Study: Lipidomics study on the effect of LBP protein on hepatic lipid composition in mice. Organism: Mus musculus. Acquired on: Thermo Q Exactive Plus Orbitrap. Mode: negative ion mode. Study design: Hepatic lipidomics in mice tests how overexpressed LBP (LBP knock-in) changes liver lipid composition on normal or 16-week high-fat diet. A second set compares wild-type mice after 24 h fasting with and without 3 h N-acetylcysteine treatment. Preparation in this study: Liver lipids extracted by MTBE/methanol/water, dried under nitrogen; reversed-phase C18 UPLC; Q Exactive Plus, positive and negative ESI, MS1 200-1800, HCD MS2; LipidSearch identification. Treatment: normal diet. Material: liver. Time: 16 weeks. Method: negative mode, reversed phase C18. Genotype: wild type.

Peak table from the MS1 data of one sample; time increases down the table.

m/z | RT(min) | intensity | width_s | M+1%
788.292 | 2.92 | 7.8e4 | 9 | -
688.308 | 2.92 | 5.9e4 | 12 | -
585.349 | 2.92 | 5.0e4 | 9 | -
970.262 | 2.92 | 4.8e4 | 8 | -
253.106 | 2.92 | 4.1e4 | 40 | -
410.992 | 2.92 | 3.7e4 | 73 | -
216.047 | 2.92 | 3.7e4 | 15 | -
612.385 | 2.95 | 1.6e5 | 11 | 42
834.290 | 2.95 | 1.5e5 | 12 | 41
652.319 | 2.95 | 1.4e5 | 11 | -
714.287 | 2.95 | 1.1e5 | 12 | -
748.358 | 2.95 | 6.8e4 | 11 | -
736.271 | 2.95 | 6.6e4 | 11 | -
710.287 | 2.95 | 6.5e4 | 13 | -
850.262 | 2.95 | 5.7e4 | 9 | -
781.268 | 2.95 | 5.1e4 | 12 | -
269.138 | 2.95 | 4.1e4 | 66 | -
267.158 | 2.95 | 4.1e4 | 15 | -
275.148 | 2.95 | 4.0e4 | 51 | -
259.117 | 2.95 | 4.0e4 | 77 | -
467.239 | 2.95 | 3.8e4 | 11 | -
652.378 | 2.95 | 3.6e4 | 13 | -
227.163 | 2.95 | 3.5e4 | 46 | -
666.395 | 2.97 | 1.1e5 | 15 | 34
902.276 | 2.97 | 9.0e4 | 11 | -
579.387 | 2.97 | 7.3e4 | 9 | -
304.000 | 2.97 | 4.1e4 | 169 | -
239.163 | 2.97 | 4.0e4 | 55 | -
669.405 | 2.97 | 3.8e4 | 11 | -
233.945 | 2.97 | 3.6e4 | 45 | -
756.274 | 2.97 | 3.6e4 | 9 | -
352.283 | 2.99 | 5.6e4 | 8 | -
225.060 | 2.99 | 3.7e4 | 46 | -
594.374 | 3.01 | 2.4e5 | 11 | 31
327.231 | 3.01 | 1.0e5 | 11 | -
236.013 | 3.01 | 8.0e4 | 214 | -
297.169 | 3.01 | 4.2e4 | 73 | -
215.068 | 3.01 | 3.8e4 | 19 | -
215.065 | 3.04 | 5.5e4 | 93 | -
552.900 | 3.04 | 4.0e4 | 85 | -
331.174 | 3.04 | 3.7e4 | 50 | -
578.274 | 3.06 | 7.2e4 | 9 | -
685.271 | 3.06 | 6.9e4 | 8 | -
600.256 | 3.06 | 6.6e4 | 11 | -
299.000 | 3.06 | 4.3e4 | 97 | -
319.887 | 3.06 | 3.8e4 | 8 | -
266.019 | 3.06 | 3.7e4 | 63 | -
660.307 | 3.06 | 3.7e4 | 12 | -
762.209 | 3.06 | 3.6e4 | 7 | -
538.265 | 3.08 | 1.2e5 | 11 | -
564.268 | 3.08 | 1.2e5 | 11 | -
490.929 | 3.08 | 7.7e4 | 123 | -
606.253 | 3.08 | 6.6e4 | 11 | -
592.320 | 3.08 | 6.1e4 | 11 | -
700.241 | 3.08 | 5.4e4 | 9 | -
674.239 | 3.08 | 4.4e4 | 7 | -
625.229 | 3.08 | 4.3e4 | 8 | -
678.251 | 3.10 | 1.9e5 | 11 | 37
648.218 | 3.10 | 1.1e5 | 11 | -
746.239 | 3.10 | 1.1e5 | 11 | 41
752.256 | 3.10 | 1.0e5 | 11 | -
580.231 | 3.10 | 9.4e4 | 11 | -
716.206 | 3.10 | 6.5e4 | 11 | -
277.971 | 3.10 | 5.2e4 | 49 | -
768.227 | 3.10 | 5.0e4 | 9 | -
660.369 | 3.10 | 4.3e4 | 9 | -
323.184 | 3.10 | 3.6e4 | 34 | -
684.268 | 3.12 | 2.0e5 | 12 | -
632.254 | 3.12 | 9.6e4 | 11 | -
814.224 | 3.12 | 8.2e4 | 13 | -
626.236 | 3.12 | 5.2e4 | 8 | -
694.222 | 3.12 | 4.7e4 | 9 | -
472.333 | 3.12 | 4.7e4 | 28 | -
454.879 | 3.12 | 4.3e4 | 70 | -
882.211 | 3.12 | 3.9e4 | 9 | -
270.990 | 3.12 | 3.7e4 | 37 | -
540.262 | 3.14 | 5.3e4 | 9 | -
578.343 | 3.17 | 5.5e4 | 16 | -
434.869 | 3.17 | 4.7e4 | 20 | -
305.916 | 3.17 | 4.3e4 | 162 | -
207.974 | 3.17 | 3.9e4 | 65 | -
283.226 | 3.17 | 3.9e4 | 48 | -
506.321 | 3.21 | 1.6e5 | 15 | 26
336.856 | 3.24 | 7.0e4 | 7 | -
502.856 | 3.24 | 4.9e4 | 17 | -
346.015 | 3.24 | 4.2e4 | 59 | -
627.348 | 3.28 | 5.9e4 | 11 | -
303.231 | 3.30 | 8.5e4 | 11 | -
215.024 | 3.30 | 3.9e4 | 23 | -
692.447 | 3.35 | 8.6e4 | 12 | 39
728.808 | 3.35 | 3.6e4 | 20 | -
342.245 | 3.42 | 1.5e5 | 14 | -
546.836 | 3.42 | 4.2e4 | 104 | -
554.379 | 3.46 | 4.6e4 | 15 | -
582.375 | 3.51 | 1.3e5 | 12 | 28
214.992 | 3.51 | 4.5e4 | 34 | -
379.266 | 3.53 | 3.6e4 | 39 | -
463.286 | 3.58 | 1.1e5 | 12 | 32
464.311 | 3.58 | 6.0e4 | 10 | -
279.231 | 3.58 | 5.1e4 | 14 | -
